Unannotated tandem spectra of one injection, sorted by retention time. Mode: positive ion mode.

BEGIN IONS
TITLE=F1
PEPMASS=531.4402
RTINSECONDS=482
531.4393 100
489.3956 1
249.1802 1
529.4225 1
529.3691 1
529.3223 1
267.1216 1
END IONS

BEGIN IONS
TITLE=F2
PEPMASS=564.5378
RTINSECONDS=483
282.2802 100
300.2909 28
283.2836 17
561.3961 8
301.2945 7
562.4018 4
249.1469 3
268.2629 3
184.1689 2
END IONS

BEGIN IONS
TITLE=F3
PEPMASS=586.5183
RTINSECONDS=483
586.5176 100
304.2642 7
302.2478 5
584.4915 2
221.1138 1
195.1012 1
310.3148 1
305.2592 1
307.2266 1
END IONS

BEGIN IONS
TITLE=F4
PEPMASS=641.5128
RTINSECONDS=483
359.2566 100
641.5132 30
360.2588 13
361.2720 11
317.2107 6
223.0922 4
599.4542 3
341.1608 3
363.2857 3
251.1605 3
639.5179 3
END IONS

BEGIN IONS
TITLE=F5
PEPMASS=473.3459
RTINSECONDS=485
473.3454 100
471.3277 7
181.0843 4
END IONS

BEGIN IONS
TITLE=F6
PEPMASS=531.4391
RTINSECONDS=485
531.4398 100
489.3884 3
490.3995 2
249.1815 1
529.4017 1
255.1199 1
529.3223 1
250.1824 1
END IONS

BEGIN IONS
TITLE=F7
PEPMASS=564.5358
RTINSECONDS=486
282.2807 100
300.2895 71
561.3989 46
562.4013 31
283.2812 27
301.2902 9
284.2863 6
267.1257 5
170.1554 4
564.5313 4
226.2143 3
391.2289 3
END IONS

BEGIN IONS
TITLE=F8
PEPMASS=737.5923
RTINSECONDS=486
737.5925 100
735.5777 7
453.3211 6
735.4980 2
734.5649 2
454.3186 1
456.2924 1
237.1088 1
END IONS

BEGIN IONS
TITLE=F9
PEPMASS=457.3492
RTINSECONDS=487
457.3499 100
255.1205 6
295.1540 4
455.2614 4
267.1204 4
193.0810 4
END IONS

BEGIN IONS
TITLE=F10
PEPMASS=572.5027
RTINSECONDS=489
572.5022 100
268.2617 17
290.2465 16
308.2701 5
291.2452 3
269.2689 3
294.2756 2
570.4943 2
211.0965 2
329.1595 2
309.2747 2
197.0792 2
288.2288 1
237.1107 1
181.0787 1
253.1440 1
267.1232 1
END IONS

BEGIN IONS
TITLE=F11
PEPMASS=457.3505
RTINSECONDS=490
457.3521 100
454.3506 16
455.3539 9
256.2645 7
209.0814 6
455.2300 6
181.0833 6
237.1119 6
197.0732 5
END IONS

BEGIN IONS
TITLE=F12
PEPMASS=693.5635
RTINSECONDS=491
693.5618 100
691.5426 4
691.4492 2
END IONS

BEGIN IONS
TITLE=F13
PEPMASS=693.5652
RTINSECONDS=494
693.5665 100
691.5437 4
END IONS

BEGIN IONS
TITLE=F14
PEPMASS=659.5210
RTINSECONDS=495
659.5219 100
377.2668 9
489.3850 5
503.4025 4
657.5401 3
475.3765 3
461.3523 3
490.3918 3
517.4171 3
447.3454 2
379.2679 2
251.1675 1
209.0736 1
378.2686 1
END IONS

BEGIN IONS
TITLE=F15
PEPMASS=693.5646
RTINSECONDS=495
693.5630 100
691.5465 72
409.2920 13
410.2890 7
691.4658 4
690.5938 3
END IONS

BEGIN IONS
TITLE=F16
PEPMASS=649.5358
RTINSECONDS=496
649.5373 100
647.5515 11
323.2567 5
646.5420 5
647.4553 2
293.2088 1
377.3011 1
295.1468 1
363.2827 1
337.1956 1
310.3048 1
END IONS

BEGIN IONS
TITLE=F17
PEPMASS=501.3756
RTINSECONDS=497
501.3741 100
197.0789 5
235.1311 4
END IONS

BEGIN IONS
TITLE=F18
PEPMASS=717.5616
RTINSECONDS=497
237.1454 100
249.1444 78
263.1620 73
717.5618 18
238.1500 18
361.2726 16
250.1493 14
435.3091 9
264.1607 9
208.1437 6
253.1414 5
363.2872 4
436.3130 4
714.6083 4
421.2882 3
418.3325 3
715.6175 3
267.1220 3
226.1553 3
575.4189 3
195.1007 3
277.1724 3
END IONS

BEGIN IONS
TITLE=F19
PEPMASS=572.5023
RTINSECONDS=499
572.5007 100
END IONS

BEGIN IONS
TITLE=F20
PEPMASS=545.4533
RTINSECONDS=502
545.4532 100
503.4057 3
268.2611 3
529.5071 2
543.3714 2
END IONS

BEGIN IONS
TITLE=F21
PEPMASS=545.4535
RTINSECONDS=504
545.4531 100
503.4018 5
504.4068 2
263.1962 1
543.4426 1
543.3856 1
543.2791 1
END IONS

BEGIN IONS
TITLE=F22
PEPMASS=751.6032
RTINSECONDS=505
751.6057 100
749.5874 9
467.3289 3
END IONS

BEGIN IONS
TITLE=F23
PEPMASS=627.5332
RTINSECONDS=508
627.5313 100
585.4811 7
625.5188 4
193.0829 3
181.0820 2
311.1453 2
385.1903 2
253.1018 2
625.2996 2
293.1667 2
195.0998 2
251.0901 2
309.1292 2
625.3856 2
211.0905 2
237.1068 2
309.1654 2
249.1114 1
END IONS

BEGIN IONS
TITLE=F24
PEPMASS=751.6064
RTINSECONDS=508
751.6053 100
749.5907 17
716.5873 5
748.5875 4
467.3354 4
749.4586 3
169.0457 3
209.0797 3
183.0613 3
249.1481 3
412.2717 3
END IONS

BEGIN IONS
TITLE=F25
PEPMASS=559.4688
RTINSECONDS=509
282.2771 100
280.2624 50
195.1003 36
557.4938 36
193.0843 27
181.0812 25
557.4195 24
300.2858 23
END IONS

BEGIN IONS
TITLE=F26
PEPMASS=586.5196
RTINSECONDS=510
586.5196 100
282.2806 16
304.2621 16
283.2828 4
309.2801 2
305.2671 2
584.5008 1
209.0714 1
223.0913 1
308.2973 1
322.2786 1
367.1632 1
221.1122 1
306.2716 1
253.1417 1
END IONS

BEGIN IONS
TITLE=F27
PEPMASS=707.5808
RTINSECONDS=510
707.5817 100
705.5657 8
373.2722 2
407.2801 1
441.4071 1
635.5054 1
337.1610 1
403.1942 1
467.4220 1
END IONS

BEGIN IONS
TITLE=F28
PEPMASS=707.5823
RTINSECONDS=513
707.5833 100
441.4117 4
END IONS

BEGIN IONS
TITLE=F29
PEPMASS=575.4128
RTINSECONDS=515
575.4123 100
296.2932 26
573.4895 8
314.3099 7
END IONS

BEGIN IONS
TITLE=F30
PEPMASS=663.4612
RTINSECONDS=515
663.4631 100
661.5670 57
323.2557 12
363.2173 8
661.3487 8
495.2651 7
660.5037 7
END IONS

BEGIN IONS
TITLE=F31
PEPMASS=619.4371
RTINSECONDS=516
619.4391 100
336.3219 8
540.0079 6
280.2605 4
449.2057 4
197.0786 4
245.2210 4
END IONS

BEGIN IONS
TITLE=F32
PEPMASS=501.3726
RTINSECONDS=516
501.3758 100
181.0825 6
193.0838 6
499.3575 4
END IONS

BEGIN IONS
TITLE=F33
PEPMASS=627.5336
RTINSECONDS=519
627.5331 100
585.4863 11
586.4907 5
587.4896 1
END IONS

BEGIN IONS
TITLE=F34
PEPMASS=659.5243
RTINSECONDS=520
659.5234 100
377.2676 21
309.2779 7
461.3590 6
447.3430 5
657.5493 4
378.2712 4
419.3150 2
448.3507 2
617.4730 1
448.5300 1
310.2821 1
165.0871 1
209.0798 1
379.2682 1
211.0943 1
179.1021 1
619.4821 1
239.1270 1
255.1151 1
237.1440 1
439.2103 1
335.2207 1
375.2975 1
END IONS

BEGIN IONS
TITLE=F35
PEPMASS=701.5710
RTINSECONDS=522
701.5707 100
545.4548 21
559.4675 8
546.4589 5
560.4794 3
181.0810 2
699.5895 2
547.4603 1
177.0878 1
195.0951 1
END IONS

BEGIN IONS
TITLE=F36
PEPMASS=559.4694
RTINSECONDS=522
559.4705 100
300.2852 3
517.4229 3
282.2842 2
518.4321 2
557.4453 1
277.2143 1
557.5075 1
557.2996 1
END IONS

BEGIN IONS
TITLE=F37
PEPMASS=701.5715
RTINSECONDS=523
701.5698 100
545.4547 20
559.4707 15
546.4600 8
560.4724 3
698.4059 2
179.1059 1
547.4586 1
237.1113 1
END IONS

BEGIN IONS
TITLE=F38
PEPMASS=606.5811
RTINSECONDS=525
342.3379 100
324.3256 50
343.3412 16
325.3292 14
606.5850 7
545.4888 3
149.1318 3
527.4760 2
604.4060 2
END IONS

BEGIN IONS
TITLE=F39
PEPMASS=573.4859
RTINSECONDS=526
573.4852 100
573.4014 9
572.3589 5
END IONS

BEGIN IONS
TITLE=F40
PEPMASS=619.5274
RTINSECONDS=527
619.5274 100
617.5104 1
209.0804 1
617.4456 1
END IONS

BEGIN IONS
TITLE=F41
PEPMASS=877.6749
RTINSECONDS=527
877.6739 100
181.0828 2
END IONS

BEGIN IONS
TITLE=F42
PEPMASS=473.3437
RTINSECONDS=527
473.3448 100
471.3399 6
END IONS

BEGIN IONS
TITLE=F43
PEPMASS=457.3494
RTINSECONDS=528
457.3508 100
402.3680 7
181.0799 6
455.3420 5
END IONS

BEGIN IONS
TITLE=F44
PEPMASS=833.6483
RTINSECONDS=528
833.6480 100
END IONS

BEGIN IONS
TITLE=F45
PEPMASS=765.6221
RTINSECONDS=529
765.6212 100
763.6120 65
762.6183 6
323.1776 5
END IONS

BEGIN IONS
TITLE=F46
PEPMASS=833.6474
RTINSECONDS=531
833.6482 100
END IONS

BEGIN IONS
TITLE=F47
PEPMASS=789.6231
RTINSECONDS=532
789.6211 100
721.5751 1
722.5737 1
END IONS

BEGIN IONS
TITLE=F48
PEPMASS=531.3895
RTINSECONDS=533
531.3868 100
529.3616 3
END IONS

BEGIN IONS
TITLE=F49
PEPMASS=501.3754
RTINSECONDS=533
501.3753 100
181.0845 6
END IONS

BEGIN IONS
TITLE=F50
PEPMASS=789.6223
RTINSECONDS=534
789.6216 100
END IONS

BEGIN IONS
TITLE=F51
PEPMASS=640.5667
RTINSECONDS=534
640.5668 100
402.3366 27
376.3198 23
403.3404 8
377.3232 7
349.3204 3
385.3103 2
404.3417 1
361.2684 1
282.2785 1
350.3191 1
378.3257 1
279.1206 1
295.1495 1
239.2432 1
329.1647 1
END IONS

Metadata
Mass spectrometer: maXis
Study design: Synthetic mixtures of acyl esters were made by esterification with fatty acids of different chain lengths and analysed by LC-MS/MS to create reference MS/MS spectra. These spectra support reverse metabolomics searches of public data. No biological comparison is designed.
This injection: run type: standard; material: synthetic acyl ester mixture with fatty acid C18:1; method: LC-MS/MS, maXis Q-ToF, positive mode
Dataset: Synthetic mixtures of acyl esters
Keywords: acyl esters, lipid
